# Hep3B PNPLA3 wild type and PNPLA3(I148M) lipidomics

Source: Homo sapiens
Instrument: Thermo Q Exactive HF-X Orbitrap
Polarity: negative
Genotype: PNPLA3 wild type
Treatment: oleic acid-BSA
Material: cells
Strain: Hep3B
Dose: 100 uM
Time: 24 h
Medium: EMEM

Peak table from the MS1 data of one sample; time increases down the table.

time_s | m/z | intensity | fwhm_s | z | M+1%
1233 | 308.9160 | 5.1e4 | 19 | - | -
1233 | 715.6124 | 4.7e4 | 8 | - | -
1233 | 797.6029 | 4.5e4 | 21 | - | -
1233 | 328.9803 | 4.4e4 | 20 | - | -
1233 | 300.9019 | 4.1e4 | 20 | - | -
1233 | 473.2826 | 4.0e4 | 10 | - | -
1233 | 525.4706 | 3.6e4 | 10 | - | -
1234 | 1005.8138 | 2.0e5 | 5 | 1 | 62
1234 | 726.6451 | 1.6e5 | 23 | - | -
1234 | 611.5618 | 1.5e5 | 22 | 1 | 42
1234 | 541.4828 | 7.3e4 | 21 | 1 | 33
1234 | 436.9492 | 7.0e4 | 19 | - | -
1234 | 248.9932 | 6.9e4 | 21 | - | -
1234 | 609.5583 | 6.3e4 | 21 | 1 | 50
1234 | 280.9664 | 4.3e4 | 22 | - | -
1234 | 371.9009 | 4.2e4 | 25 | - | -
1234 | 285.0315 | 4.1e4 | 19 | - | -
1234 | 297.0589 | 4.0e4 | 18 | - | -
1234 | 453.9260 | 3.7e4 | 6 | - | -
1234 | 719.7289 | 3.7e4 | 23 | - | -
1234 | 482.3357 | 3.5e4 | 11 | - | -
1234 | 499.4354 | 2.1e5 | 22 | - | -
1234 | 248.8850 | 1.8e5 | 8 | - | -
1234 | 536.8841 | 1.5e5 | 10 | - | -
1234 | 374.9066 | 1.0e5 | 19 | - | -
1234 | 556.5014 | 1.0e5 | 22 | - | -
1234 | 442.8938 | 6.0e4 | 9 | - | -
1234 | 202.9392 | 5.6e4 | 20 | - | -
1234 | 457.3883 | 5.3e4 | 15 | - | -
1234 | 265.9506 | 4.9e4 | 19 | - | -
1234 | 368.8893 | 4.7e4 | 19 | - | -
1234 | 206.9422 | 4.7e4 | 10 | - | -
1234 | 695.6546 | 4.6e4 | 21 | - | -
1234 | 230.9313 | 4.6e4 | 21 | - | -
1234 | 373.0491 | 4.4e4 | 23 | - | -
1234 | 582.8805 | 4.2e4 | 9 | - | -
1234 | 956.8651 | 3.9e4 | 6 | 1 | 88
1234 | 273.9802 | 3.6e4 | 8 | - | -
1235 | 527.4668 | 3.1e5 | 22 | - | -
1235 | 202.9284 | 2.2e5 | 21 | - | -
1235 | 504.9365 | 2.1e5 | 9 | - | -
1235 | 400.9092 | 1.6e5 | 20 | - | -
1235 | 735.5811 | 9.3e4 | 10 | 1 | 59
1235 | 468.8965 | 8.9e4 | 10 | - | -
1235 | 656.8853 | 8.4e4 | 10 | - | -
1235 | 640.5950 | 5.3e4 | 21 | - | -
1235 | 396.9675 | 5.1e4 | 20 | - | -
1235 | 401.9254 | 5.0e4 | 17 | - | -
1235 | 410.9511 | 4.6e4 | 5 | - | -
1235 | 352.9880 | 3.8e4 | 8 | - | -
1236 | 402.9846 | 1.5e5 | 20 | - | -
1236 | 238.9316 | 1.5e5 | 21 | - | -
1236 | 701.5839 | 1.4e5 | 24 | - | -
1236 | 588.8978 | 9.6e4 | 9 | - | -
1236 | 813.5972 | 8.7e4 | 12 | 1 | 64
1236 | 470.9721 | 8.4e4 | 19 | - | -
1236 | 513.4514 | 7.4e4 | 22 | 1 | 51
1236 | 581.5279 | 6.6e4 | 24 | - | -
1236 | 249.0373 | 6.4e4 | 6 | - | -
1236 | 471.4040 | 4.7e4 | 22 | - | -
1236 | 727.5997 | 4.5e4 | 24 | - | -
1236 | 762.6033 | 4.5e4 | 16 | - | -
1236 | 296.8920 | 4.3e4 | 7 | - | -
1236 | 606.9478 | 3.8e4 | 5 | - | -
1237 | 958.8808 | 2.7e5 | 4 | 1 | 55
1237 | 932.8637 | 4.6e4 | 5 | - | -
1239 | 1031.8275 | 4.5e4 | 4 | - | -
1240 | 336.9416 | 1.0e5 | 15 | - | -
1240 | 919.7541 | 8.5e4 | 6 | 1 | 73
1241 | 225.0073 | 1.0e5 | 11 | - | -
1241 | 215.0046 | 8.0e4 | 11 | - | -
1241 | 1814.5611 | 4.9e4 | 5 | 1 | 137
1241 | 299.0263 | 4.9e4 | 14 | - | -
1241 | 257.0518 | 4.7e4 | 12 | - | -
1241 | 217.0002 | 4.6e4 | 9 | - | -
1241 | 218.9959 | 3.7e4 | 8 | - | -
1243 | 248.8847 | 3.9e4 | 5 | - | -
1244 | 893.7387 | 3.7e4 | 6 | 1 | 69
1247 | 429.1507 | 5.7e4 | 5 | - | -
1248 | 304.9141 | 5.1e4 | 14 | - | -
1248 | 250.1165 | 4.6e4 | 5 | - | -
1248 | 371.0448 | 3.8e4 | 8 | - | -
1249 | 310.9310 | 3.3e5 | 21 | - | -
1249 | 359.0708 | 1.0e5 | 12 | - | -
1249 | 297.0591 | 4.4e4 | 19 | - | -
1249 | 757.6467 | 3.9e4 | 5 | - | -
1249 | 210.9986 | 3.6e4 | 15 | - | -
1250 | 250.1087 | 1.2e5 | 14 | - | -
1250 | 247.8199 | 1.0e5 | 6 | - | -
1250 | 485.4199 | 9.4e4 | 21 | - | -
1250 | 218.8777 | 8.9e4 | 14 | - | -
1250 | 214.4719 | 7.6e4 | 16 | - | -
1250 | 269.2122 | 4.6e4 | 80 | - | -
1250 | 243.1962 | 4.0e4 | 18 | - | -
1250 | 539.5048 | 3.8e4 | 8 | - | -
1250 | 302.8300 | 3.7e4 | 20 | - | -
1251 | 385.9388 | 2.5e5 | 19 | - | -
1251 | 204.9700 | 1.9e5 | 15 | - | -
1251 | 528.4701 | 1.6e5 | 21 | 1 | 18
1251 | 348.9541 | 9.8e4 | 18 | - | -
1251 | 513.4515 | 8.3e4 | 23 | - | -
1251 | 541.4833 | 7.9e4 | 21 | 1 | 43
1251 | 636.6385 | 6.4e4 | 21 | - | -
1251 | 407.1688 | 5.9e4 | 14 | - | -
1251 | 640.5954 | 5.6e4 | 20 | - | -
1251 | 439.8886 | 3.6e4 | 13 | - | -
1251 | 248.9449 | 2.8e5 | 21 | - | -
1251 | 249.0370 | 1.2e5 | 5 | - | -
1251 | 248.9318 | 7.9e4 | 22 | - | -
1251 | 248.9930 | 7.6e4 | 18 | - | -
1251 | 333.9380 | 7.6e4 | 17 | - | -
1251 | 367.9607 | 6.0e4 | 18 | - | -
1251 | 401.0829 | 4.7e4 | 8 | - | -
1251 | 387.1024 | 4.6e4 | 16 | - | -
1252 | 1008.8320 | 9.5e4 | 4 | - | -
1252 | 396.9676 | 5.7e4 | 14 | - | -
1252 | 356.1440 | 4.4e4 | 14 | - | -
1252 | 330.9934 | 4.3e4 | 14 | - | -
1252 | 430.9282 | 4.3e4 | 21 | - | -
1253 | 1007.8289 | 8.6e4 | 5 | - | -
1253 | 650.6545 | 6.4e4 | 38 | - | -
1253 | 266.9323 | 5.7e4 | 16 | - | -
1253 | 981.8128 | 4.8e4 | 11 | - | -
1254 | 332.9219 | 1.4e5 | 15 | - | -
1254 | 317.9512 | 8.9e4 | 16 | - | -
1254 | 386.9397 | 7.7e4 | 17 | - | -
1254 | 943.7979 | 5.8e4 | 5 | 1 | 93
1254 | 298.9575 | 3.8e4 | 18 | - | -
1255 | 248.9798 | 1.2e5 | 15 | - | -
1255 | 248.9360 | 9.4e4 | 13 | - | -
1255 | 761.6051 | 3.9e4 | 24 | - | -
1255 | 229.9055 | 3.8e4 | 13 | - | -
1255 | 514.4546 | 3.8e4 | 23 | - | -
1255 | 345.0549 | 3.8e4 | 20 | - | -
1256 | 378.9184 | 3.2e5 | 15 | - | -
1256 | 248.9273 | 7.1e4 | 20 | - | -
1256 | 357.0113 | 6.4e4 | 6 | - | -
1256 | 435.8940 | 5.3e4 | 20 | - | -
1256 | 328.9804 | 4.2e4 | 14 | - | -
1256 | 946.8806 | 3.9e4 | 5 | - | -
1257 | 265.9507 | 5.0e4 | 18 | - | -
1257 | 569.5143 | 4.8e4 | 22 | 1 | 51
1257 | 285.0316 | 4.8e4 | 20 | - | -
1257 | 240.9284 | 4.5e4 | 14 | - | -
1257 | 673.4809 | 4.0e4 | 21 | - | -
1258 | 248.9751 | 2.1e5 | 13 | - | -
1258 | 446.9058 | 2.0e5 | 18 | - | -
1258 | 470.9721 | 1.5e5 | 16 | - | -
1258 | 468.8966 | 1.1e5 | 19 | - | -
1258 | 464.9546 | 5.3e4 | 16 | - | -
1258 | 695.6549 | 5.3e4 | 12 | - | -
1258 | 368.8896 | 5.0e4 | 15 | - | -
1258 | 668.6271 | 4.4e4 | 20 | - | -
1258 | 300.9020 | 4.3e4 | 18 | - | -
1258 | 324.9684 | 4.2e4 | 14 | - | -
1258 | 372.9016 | 4.1e4 | 14 | - | -
1258 | 436.8769 | 3.9e4 | 15 | - | -
1259 | 248.8897 | 2.1e5 | 11 | - | -
1259 | 536.8840 | 2.0e5 | 17 | - | -
1259 | 306.9191 | 1.9e5 | 18 | - | -
1259 | 286.0269 | 1.9e5 | 21 | - | -
1259 | 238.9316 | 1.8e5 | 19 | - | -
1259 | 400.9093 | 1.5e5 | 19 | - | -
1259 | 611.5621 | 1.4e5 | 20 | - | -
1259 | 442.8939 | 1.2e5 | 9 | - | -
1259 | 514.8929 | 1.1e5 | 17 | - | -
1259 | 308.9161 | 7.4e4 | 17 | - | -
1259 | 280.8985 | 4.7e4 | 11 | - | -
1259 | 472.9170 | 4.1e4 | 20 | - | -
1259 | 580.5756 | 3.9e4 | 23 | - | -
1260 | 504.9366 | 2.9e5 | 10 | 1 | 11
1260 | 555.4987 | 2.6e5 | 21 | 1 | 44
1260 | 402.9847 | 1.7e5 | 18 | - | -
1260 | 430.0690 | 7.8e4 | 21 | - | -
1260 | 234.9293 | 6.4e4 | 19 | - | -
1260 | 556.8807 | 6.1e4 | 6 | - | -
1260 | 604.8722 | 5.7e4 | 8 | - | -
1260 | 624.8686 | 4.7e4 | 7 | - | -
1260 | 352.9879 | 4.5e4 | 7 | - | -
1260 | 460.9436 | 3.8e4 | 10 | - | -
1260 | 458.8676 | 3.6e4 | 5 | - | -
1260 | 646.8566 | 3.5e4 | 4 | - | -
1260 | 374.9066 | 1.4e5 | 17 | - | -
1260 | 635.6351 | 1.1e5 | 22 | - | -
1260 | 538.9596 | 1.0e5 | 15 | - | -
1260 | 584.5332 | 9.4e4 | 20 | - | -
1260 | 436.9494 | 9.1e4 | 17 | - | -
1260 | 713.6202 | 7.8e4 | 13 | - | -
1260 | 296.8925 | 7.1e4 | 16 | - | -
1260 | 572.9245 | 5.5e4 | 7 | - | -
1260 | 401.9254 | 5.4e4 | 9 | - | -
1260 | 715.6136 | 5.2e4 | 15 | 1 | 62
1260 | 273.9805 | 4.9e4 | 15 | - | -
1261 | 581.5277 | 7.5e4 | 20 | 1 | 44
1261 | 249.0374 | 7.5e4 | 6 | - | -
1261 | 710.6500 | 6.6e4 | 21 | - | -
1261 | 612.5642 | 6.4e4 | 10 | - | -
1261 | 606.9479 | 6.3e4 | 9 | - | -
1261 | 958.8816 | 5.8e4 | 5 | - | -
1261 | 469.9132 | 5.2e4 | 14 | - | -
1261 | 674.9344 | 5.0e4 | 10 | - | -
1261 | 392.9562 | 4.6e4 | 16 | - | -
1261 | 471.4042 | 4.4e4 | 23 | - | -
1261 | 330.0360 | 4.0e4 | 19 | - | -
1262 | 813.5981 | 2.6e5 | 6 | 1 | 48
1262 | 274.9765 | 2.0e5 | 16 | - | -
1262 | 735.5818 | 1.8e5 | 8 | 1 | 42
1262 | 656.8854 | 1.7e5 | 9 | - | -
1262 | 588.8979 | 1.6e5 | 9 | - | -
1262 | 731.6234 | 1.2e5 | 20 | - | -
1262 | 797.6032 | 1.2e5 | 7 | 1 | 58
1262 | 649.6506 | 1.2e5 | 48 | - | -
1262 | 793.6295 | 1.0e5 | 6 | 1 | 49
1262 | 609.5581 | 8.8e4 | 16 | - | -
1262 | 762.6016 | 8.7e4 | 8 | 1 | 59
1262 | 667.6238 | 6.7e4 | 20 | - | -
1262 | 859.5883 | 6.6e4 | 4 | - | -
1262 | 582.8804 | 6.5e4 | 14 | - | -
1262 | 719.5866 | 6.3e4 | 7 | - | -
1262 | 410.9517 | 6.2e4 | 9 | - | -
1262 | 326.1875 | 4.0e4 | 23 | - | -
1262 | 364.8790 | 3.8e4 | 5 | - | -
1263 | 639.5934 | 1.0e5 | 20 | - | -
1263 | 510.8813 | 7.0e4 | 9 | - | -
1263 | 578.8692 | 6.0e4 | 8 | - | -
1263 | 376.9036 | 4.5e4 | 16 | - | -
1263 | 369.9648 | 4.4e4 | 17 | - | -
1263 | 672.8593 | 4.1e4 | 6 | - | -
1263 | 681.6148 | 3.7e4 | 4 | - | -
1263 | 696.6582 | 3.6e4 | 10 | - | -
1263 | 640.9116 | 3.5e4 | 5 | - | -
1267 | 947.7841 | 7.5e4 | 5 | 1 | 73
1268 | 257.0519 | 4.3e4 | 7 | - | -
1269 | 225.0073 | 1.0e5 | 8 | - | -
1269 | 404.9292 | 1.0e5 | 12 | 1 | 14
1269 | 336.9417 | 8.8e4 | 12 | - | -
1269 | 299.0262 | 4.5e4 | 10 | - | -
1269 | 268.9543 | 3.8e4 | 12 | - | -
1269 | 960.8965 | 8.5e4 | 5 | 1 | 70
1269 | 215.0046 | 6.5e4 | 10 | - | -
1270 | 983.8291 | 7.9e4 | 7 | 1 | 74
1270 | 921.7686 | 5.8e4 | 4 | 1 | 56
1270 | 251.0922 | 3.9e4 | 15 | - | -
1272 | 905.7822 | 3.1e5 | 4 | 1 | 54
1273 | 429.1507 | 5.4e4 | 12 | - | -
1273 | 371.9011 | 4.4e4 | 17 | - | -
1273 | 356.1442 | 3.5e4 | 20 | - | -
1274 | 387.1026 | 5.0e4 | 11 | - | -
1275 | 248.9751 | 1.8e5 | 6 | - | -
1275 | 248.8857 | 1.7e5 | 12 | - | -
1275 | 248.9884 | 6.4e4 | 12 | - | -
1275 | 328.9804 | 3.9e4 | 6 | - | -
1275 | 472.9173 | 3.9e4 | 12 | - | -
1275 | 300.9021 | 3.7e4 | 9 | - | -
1276 | 249.0314 | 2.0e5 | 27 | - | -
1276 | 446.9059 | 1.7e5 | 12 | - | -
1276 | 663.6664 | 9.7e4 | 53 | - | -
1276 | 248.9405 | 8.9e4 | 10 | - | -
1276 | 348.9541 | 6.6e4 | 29 | - | -
1276 | 373.0502 | 6.5e4 | 9 | - | -
1276 | 430.9289 | 5.0e4 | 8 | - | -
1276 | 203.9406 | 4.2e4 | 12 | - | -
1276 | 317.9650 | 3.6e4 | 12 | - | -
1276 | 374.9067 | 1.4e5 | 12 | - | -
1276 | 248.9845 | 8.4e4 | 29 | - | -
1276 | 582.8807 | 6.7e4 | 28 | - | -
1276 | 296.8925 | 6.3e4 | 28 | - | -
1276 | 453.9261 | 5.9e4 | 11 | 1 | 39
1276 | 464.9549 | 5.0e4 | 11 | - | -
1276 | 460.9436 | 4.0e4 | 12 | - | -
1276 | 436.8769 | 3.6e4 | 14 | - | -
1277 | 604.8716 | 7.4e4 | 9 | - | -
1277 | 401.9255 | 6.6e4 | 28 | - | -
1277 | 526.8553 | 3.6e4 | 15 | - | -
1278 | 588.8978 | 2.0e5 | 17 | 1 | 15
1278 | 514.8932 | 1.1e5 | 11 | - | -
1278 | 556.8809 | 4.9e4 | 11 | - | -
1278 | 600.9302 | 3.8e4 | 7 | - | -
1278 | 596.9184 | 3.5e4 | 14 | - | -
1279 | 510.8813 | 1.0e5 | 16 | - | -
1279 | 202.9392 | 6.6e4 | 30 | - | -
1279 | 512.8791 | 4.4e4 | 15 | - | -
1279 | 458.8680 | 4.2e4 | 9 | - | -
1279 | 773.6424 | 4.1e4 | 31 | - | -
1279 | 504.8655 | 4.1e4 | 6 | - | -
1279 | 528.9310 | 3.6e4 | 13 | - | -
1279 | 554.9339 | 3.5e4 | 8 | - | -
1280 | 606.9476 | 7.1e4 | 17 | - | -
1280 | 724.8730 | 6.1e4 | 13 | - | -
1280 | 624.8682 | 5.0e4 | 14 | - | -
1280 | 672.8599 | 4.8e4 | 16 | - | -
1280 | 546.9265 | 3.7e4 | 13 | - | -
1281 | 674.9347 | 6.3e4 | 16 | - | -
1281 | 664.6701 | 5.4e4 | 30 | - | -
1281 | 248.9363 | 5.2e4 | 4 | - | -
1281 | 646.8568 | 5.0e4 | 13 | - | -
1281 | 503.9359 | 3.6e4 | 8 | - | -
1282 | 504.9366 | 2.8e5 | 16 | - | -
1282 | 578.8690 | 7.1e4 | 15 | - | -
1282 | 572.9245 | 6.3e4 | 15 | - | -
1282 | 792.8606 | 5.0e4 | 13 | - | -
1282 | 280.8985 | 4.3e4 | 28 | - | -
1282 | 640.9120 | 4.0e4 | 14 | - | -
1282 | 300.0964 | 3.6e4 | 17 | - | -
1282 | 352.9880 | 3.5e4 | 13 | - | -
1283 | 656.8855 | 2.0e5 | 15 | - | -
1283 | 612.5642 | 6.5e4 | 30 | - | -
1283 | 668.6268 | 3.9e4 | 11 | - | -
1284 | 695.6556 | 5.8e4 | 19 | - | -
1284 | 735.5819 | 2.1e5 | 16 | - | -
1284 | 1095.8517 | 3.7e4 | 12 | 1 | 63
1285 | 737.5810 | 8.2e4 | 15 | 1 | 52
1285 | 569.5148 | 5.3e4 | 24 | 1 | 45
1285 | 769.5715 | 3.8e4 | 11 | - | -
1286 | 797.6028 | 2.1e5 | 10 | 1 | 56
1286 | 793.6297 | 1.2e5 | 11 | 1 | 50
1286 | 719.5865 | 7.6e4 | 16 | 1 | 51
1287 | 813.5981 | 3.5e5 | 11 | 1 | 52
1287 | 248.9723 | 3.3e5 | 4 | - | -
1287 | 736.5855 | 1.0e5 | 16 | - | -
1287 | 777.6344 | 3.9e4 | 13 | - | -
1287 | 843.5925 | 3.9e4 | 7 | 1 | 86
1288 | 762.6014 | 1.2e5 | 14 | 1 | 49
1288 | 859.5874 | 8.0e4 | 11 | 1 | 60
1288 | 723.6864 | 4.4e4 | 28 | - | -
1288 | 369.3375 | 3.8e4 | 45 | - | -
1290 | 234.9293 | 8.5e4 | 29 | - | -
1290 | 265.1479 | 4.4e4 | 31 | - | -
1290 | 582.5314 | 3.9e4 | 17 | - | -
1290 | 696.6582 | 3.9e4 | 25 | - | -
1291 | 297.0591 | 4.3e4 | 28 | - | -
1291 | 248.9932 | 6.7e4 | 12 | - | -
1291 | 960.8962 | 4.1e4 | 4 | - | -
1292 | 267.0100 | 1.9e5 | 11 | - | -
1292 | 985.8447 | 1.7e5 | 5 | 1 | 69
1292 | 362.9412 | 7.6e4 | 9 | - | -
1292 | 407.1688 | 5.5e4 | 27 | - | -
1293 | 248.8855 | 2.0e5 | 8 | - | -
1293 | 248.9483 | 2.0e5 | 6 | - | -
1293 | 959.8282 | 7.4e4 | 5 | - | -
1293 | 231.9852 | 4.7e4 | 12 | - | -
1293 | 240.9285 | 4.4e4 | 14 | - | -
1294 | 334.9973 | 2.0e5 | 32 | - | -
1294 | 204.9700 | 1.7e5 | 12 | - | -
1294 | 400.9093 | 1.4e5 | 32 | - | -
1294 | 247.8196 | 1.0e5 | 12 | - | -
1294 | 248.9406 | 8.8e4 | 10 | - | -
1294 | 214.4674 | 8.4e4 | 12 | - | -
1294 | 248.9318 | 7.0e4 | 12 | - | -
1294 | 435.8940 | 6.8e4 | 38 | - | -
1294 | 396.9677 | 4.7e4 | 10 | - | -
1294 | 418.9588 | 4.3e4 | 8 | - | -
1294 | 304.9143 | 4.0e4 | 10 | - | -
1294 | 486.4230 | 3.9e4 | 33 | - | -
1294 | 300.9021 | 3.9e4 | 13 | - | -
1294 | 324.9684 | 3.5e4 | 14 | - | -
1295 | 430.0692 | 7.5e4 | 29 | - | -
1295 | 359.0708 | 6.5e4 | 16 | - | -
1295 | 257.1761 | 4.7e4 | 21 | - | -
1295 | 265.9506 | 4.3e4 | 16 | - | -
1296 | 248.9844 | 9.4e4 | 12 | - | -
1296 | 457.0779 | 3.7e4 | 19 | - | -
1297 | 536.8842 | 1.9e5 | 10 | - | -
1297 | 442.8940 | 1.4e5 | 29 | - | -
1297 | 436.9495 | 1.1e5 | 75 | - | -
1297 | 333.9379 | 9.3e4 | 14 | - | -
1297 | 364.8786 | 4.8e4 | 9 | - | -
1297 | 273.9805 | 4.7e4 | 10 | - | -
1297 | 460.1185 | 4.1e4 | 29 | - | -
1298 | 527.4670 | 3.5e5 | 30 | - | -
1298 | 499.4356 | 2.3e5 | 30 | 1 | 42
1298 | 274.9767 | 2.1e5 | 27 | - | -
1298 | 300.9748 | 2.0e5 | 111 | - | -
1298 | 583.5308 | 2.0e5 | 29 | - | -
1298 | 611.5625 | 1.5e5 | 29 | - | -
1298 | 248.8921 | 1.3e5 | 4 | - | -
1298 | 510.8818 | 1.0e5 | 9 | - | -
1298 | 639.5936 | 1.0e5 | 29 | - | -
1298 | 367.9607 | 6.1e4 | 12 | - | -
1298 | 410.9517 | 5.7e4 | 7 | - | -
1298 | 392.9562 | 5.1e4 | 15 | - | -
1298 | 352.9880 | 4.7e4 | 9 | - | -
1298 | 597.5464 | 4.5e4 | 28 | - | -
1298 | 503.9357 | 4.2e4 | 5 | - | -
1298 | 557.5033 | 3.5e4 | 8 | - | -
1299 | 656.8856 | 2.0e5 | 8 | - | -
1299 | 250.1087 | 8.7e4 | 12 | - | -
1299 | 715.6135 | 8.3e4 | 6 | - | -
1299 | 667.6243 | 7.6e4 | 23 | - | -
1299 | 859.5877 | 6.3e4 | 4 | - | -
1299 | 572.9244 | 6.2e4 | 9 | - | -
1299 | 457.3883 | 5.8e4 | 12 | - | -
1299 | 469.9130 | 5.2e4 | 13 | - | -
1299 | 473.2826 | 5.1e4 | 31 | - | -
1299 | 214.4638 | 4.5e4 | 4 | - | -
1299 | 688.9576 | 4.1e4 | 11 | - | -
1300 | 797.6030 | 1.7e5 | 6 | 1 | 43
1300 | 814.6009 | 1.3e5 | 8 | - | -
1300 | 793.6297 | 8.5e4 | 7 | 1 | 67
1300 | 763.6049 | 6.6e4 | 5 | - | -
